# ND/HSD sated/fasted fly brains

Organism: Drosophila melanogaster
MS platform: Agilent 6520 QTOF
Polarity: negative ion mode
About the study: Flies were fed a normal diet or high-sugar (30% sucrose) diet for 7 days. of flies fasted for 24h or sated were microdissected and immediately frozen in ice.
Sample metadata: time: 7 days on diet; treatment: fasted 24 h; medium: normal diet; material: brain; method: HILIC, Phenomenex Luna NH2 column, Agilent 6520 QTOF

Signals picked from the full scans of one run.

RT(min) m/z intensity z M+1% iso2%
15.93 397.989 1.2e3 - - -
15.93 317.947 9.6e2 - - -
15.93 134.970 8.3e2 - - -
15.95 223.995 1.5e3 - - -
15.95 301.968 9.3e2 - - -
15.96 289.964 9.9e2 - - -
15.96 375.017 7.6e2 - - -
15.96 722.038 7.2e2 - - -
15.98 148.050 9.5e2 - - -
16.00 248.867 9.3e2 - - -
16.01 150.937 9.7e2 - - -
16.05 176.930 7.6e2 - - -
16.08 996.014 1.3e3 - - -
16.08 967.998 7.1e2 - - -
16.11 211.059 6.9e2 - - -
16.16 156.944 1.8e3 - - -
16.16 156.987 9.4e2 - - -
16.18 248.871 1.2e3 - - -
16.18 190.899 9.3e2 - - -
16.18 192.957 7.2e2 - - -
16.20 222.888 7.6e2 - - -
16.21 270.927 8.5e2 - - -
16.21 152.936 7.1e2 - - -
16.23 131.081 9.2e2 - - -
16.26 170.893 7.3e2 - - -
16.28 249.019 8.2e2 - - -
16.30 1002.926 1.4e3 - - -
16.30 260.880 7.3e2 - - -
16.30 115.073 6.9e2 - - -
16.31 255.233 1.5e3 - - -
16.33 310.898 1.6e3 - - -
16.33 293.889 7.2e2 - - -
16.35 276.854 8.3e2 - - -
16.36 283.263 7.7e2 - - -
16.38 194.938 1.7e3 - - -
16.38 254.878 8.4e2 - - -
16.38 254.958 6.9e2 - - -
16.40 227.204 7.1e2 - - -
16.41 188.903 2.0e3 - - -
16.43 192.954 1.2e3 - - -
